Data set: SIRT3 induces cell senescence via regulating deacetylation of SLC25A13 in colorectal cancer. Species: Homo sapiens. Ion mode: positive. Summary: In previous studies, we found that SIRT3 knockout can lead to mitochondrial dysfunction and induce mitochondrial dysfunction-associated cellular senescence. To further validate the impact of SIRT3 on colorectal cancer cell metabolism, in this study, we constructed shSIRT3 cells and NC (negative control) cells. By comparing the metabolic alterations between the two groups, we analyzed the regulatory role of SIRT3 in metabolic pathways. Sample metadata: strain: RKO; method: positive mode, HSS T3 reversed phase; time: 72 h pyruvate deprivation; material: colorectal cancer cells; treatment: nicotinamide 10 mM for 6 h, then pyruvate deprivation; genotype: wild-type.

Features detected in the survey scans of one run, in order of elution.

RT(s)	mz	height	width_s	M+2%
177	102.0549	3.8e6	10	-
177	99.0441	2.5e6	45	-
177	90.0551	2.5e6	28	-
177	169.0851	3.6e5	7	-
177	188.0909	3.3e5	5	-
177	139.9624	2.9e5	15	-
177	156.0647	7.7e5	286	-
177	153.1267	6.9e5	386	-
177	194.1166	5.4e5	74	-
177	141.0903	5.0e5	133	-
177	311.0383	4.3e5	4	-
177	109.0758	3.6e5	5	-
177	223.9615	2.8e5	11	-
178	137.0504	3.7e6	29	-
178	211.2046	4.5e5	51	-
178	133.9495	4.1e5	18	-
178	203.9705	3.6e5	35	-
178	215.1631	3.2e5	4	-
178	183.0755	2.7e5	6	-
178	614.1583	2.6e5	6	-
179	185.0912	5.6e5	9	-
179	227.1993	3.9e5	18	-
179	155.0556	3.1e5	12	-
179	126.0658	2.8e5	21	-
179	284.2648	2.7e5	31	-
180	296.0682	9.4e5	31	-
180	233.1120	4.8e5	11	-
180	145.1216	4.3e5	47	-
180	199.1795	2.7e5	15	-
180	269.1593	2.4e5	4	-
181	139.0493	2.0e6	21	-
181	246.9760	1.4e6	16	-
181	175.0008	1.4e6	28	-
181	127.0749	6.3e5	108	-
181	231.9738	5.5e5	11	-
181	208.0627	5.2e5	17	-
181	113.0959	3.8e5	9	-
181	275.0889	3.5e5	3	-
181	157.0600	3.1e5	36	-
181	182.0804	2.8e5	12	-
182	152.0311	1.4e6	12	-
182	136.9919	1.2e6	4	-
182	111.0439	1.1e6	391	-
182	122.0597	8.3e5	392	-
182	218.9813	4.2e5	4	-
182	136.0374	3.9e5	7	-
182	239.1476	3.9e5	32	-
182	169.1215	3.5e5	7	-
182	151.9600	3.1e5	10	-
182	365.0031	3.0e5	11	-
182	359.9991	3.0e5	6	-
183	266.0868	4.0e6	10	-
183	253.9718	2.3e6	23	-
183	281.9666	1.0e6	18	-
183	274.9706	1.0e6	13	-
183	797.0336	7.8e5	12	-
183	289.0226	6.1e5	8	-
183	296.0185	5.6e5	15	-
183	229.9735	5.5e5	13	-
183	390.0096	4.8e5	9	-
183	139.9872	4.2e5	20	-
183	306.9980	4.1e5	10	-
183	236.9693	4.0e5	9	-
183	344.0045	3.8e5	7	-
183	136.8384	3.8e5	5	-
183	362.0147	3.2e5	11	-
183	933.0704	3.2e5	9	-
183	379.9805	3.0e5	7	-
183	375.0073	2.6e5	5	-
184	119.0349	3.4e6	15	-
184	744.1227	2.7e6	13	-
184	87.0806	2.4e6	13	-
184	110.0347	2.2e6	14	-
184	121.0645	1.5e6	108	-
184	274.0796	1.2e6	10	-
184	160.0303	7.4e5	28	-
184	234.0960	4.8e5	6	-
184	541.0445	4.4e5	9	-
184	90.9478	4.2e6	6	-
184	94.0400	7.2e5	13	-
184	157.1216	5.1e5	255	-
184	206.0649	3.7e5	19	-
184	135.0435	3.4e5	25	-
184	331.2825	3.2e5	36	-
184	329.0031	3.1e5	6	-
184	790.0377	2.7e5	7	-
185	371.9990	4.4e5	10	-
185	137.0632	4.1e5	7	-
185	500.1010	3.3e5	12	-
186	162.0753	9.7e5	37	-
186	215.1379	3.9e5	31	-
187	113.0344	3.8e6	10	-
187	258.1078	3.2e5	18	-
187	159.9617	2.4e5	14	-
188	116.0703	3.2e6	44	-
188	87.0442	2.3e6	386	-
188	123.9450	4.2e5	36	-
188	325.0414	3.6e5	20	-
188	136.9951	3.4e5	5	-
188	189.1225	2.5e5	8	-
189	140.0698	7.2e5	32	-
189	172.0595	5.1e5	10	-
189	137.0702	4.1e5	29	-
189	84.0832	2.4e5	13	-
190	153.0902	4.2e5	21	-
190	164.0334	3.6e5	7	-
190	123.9653	2.7e5	15	-
191	125.9858	2.7e5	18	-
192	132.1013	3.4e6	3	-
192	248.1479	5.0e5	9	-
192	138.0541	3.4e6	8	-
192	218.0225	2.5e5	13	-
193	152.0699	1.7e6	11	-
193	462.9795	4.3e5	17	-
194	171.1483	1.3e6	12	-
194	155.0807	5.9e5	23	-
194	298.0939	5.0e5	24	-
194	219.1328	4.4e5	10	-
194	134.0594	3.9e5	10	-
194	105.9550	2.4e5	32	-
195	87.0806	2.6e6	26	-
195	156.0760	1.3e6	11	-
195	475.9288	3.8e5	15	-
195	117.9343	3.6e5	22	-
195	184.0959	3.3e5	21	-
195	79.0181	3.2e5	14	-
195	260.1955	3.1e5	7	-
195	321.1275	2.8e5	4	-
195	227.1014	2.4e5	16	-
196	138.0542	3.5e6	4	-
196	503.9237	1.0e6	37	-
196	119.0351	2.5e5	8	-
197	171.1007	4.2e5	31	-
197	86.0238	2.5e5	20	-
198	152.0558	2.7e6	13	-
198	302.1330	2.7e5	18	-
198	280.0834	2.5e5	16	-
199	132.0959	1.0e6	6	-
199	971.1410	6.4e5	17	-
199	304.1122	4.8e5	9	-
199	132.0934	3.9e5	13	-
199	167.0749	2.4e5	8	-
199	136.0750	1.4e6	6	-
200	87.0999	3.1e6	8	-
200	664.0045	5.2e5	46	-
200	308.5810	2.6e5	11	-
201	659.0008	3.5e5	34	-
201	167.1059	2.8e5	34	-
202	630.0671	1.8e6	42	-
202	84.0836	2.6e5	15	-
202	634.5407	2.4e5	9	-
203	349.0524	1.1e6	12	-
203	366.0944	6.8e5	8	-
204	144.0648	3.2e6	4	-
204	126.0545	2.1e6	21	-
204	132.0960	1.3e6	15	-
204	646.0342	3.6e5	17	-
204	110.0347	2.6e5	11	-
204	611.0926	2.4e5	10	-
205	121.0644	1.4e6	21	-
205	87.0935	3.4e5	12	-
205	262.1271	2.8e5	8	-
205	269.1422	1.5e6	21	-
205	139.0577	4.1e5	32	-
205	164.0698	2.8e5	26	-
206	123.0436	3.4e6	8	-
206	144.0648	3.1e6	3	-
206	112.0391	8.3e5	393	-
206	143.0696	5.3e5	177	-
206	169.0851	3.7e5	9	-
206	103.0501	3.4e5	27	-
206	250.0121	2.9e5	16	-
206	269.1358	2.8e5	10	-
206	189.1112	2.8e5	7	-
206	209.1890	2.7e5	6	-
206	416.4703	2.5e5	9	-
206	118.0682	2.5e5	25	-
207	102.0549	3.6e6	11	-
207	100.0392	1.2e6	3	-
207	112.0755	7.7e5	395	-
207	625.1117	7.7e5	15	-
207	663.0021	4.7e5	23	-
207	278.0068	4.5e5	21	-
208	202.1791	1.3e6	13	-
208	779.0219	6.5e5	11	-
208	322.0751	4.7e5	18	-
208	631.0704	4.2e5	39	-
208	218.9575	3.9e5	14	-
208	175.1069	3.1e5	8	-
208	186.1116	2.7e5	7	-
209	123.0436	4.0e6	5	-
209	108.0442	1.4e6	58	-
209	187.0785	5.1e5	30	-
209	154.0491	4.1e5	45	-
209	572.0643	3.3e5	29	-
209	92.0577	2.6e5	3	-
209	86.0707	2.6e5	17	-
210	318.1179	3.3e6	18	-
210	257.2461	3.4e5	38	-
210	200.1716	3.1e5	33	-
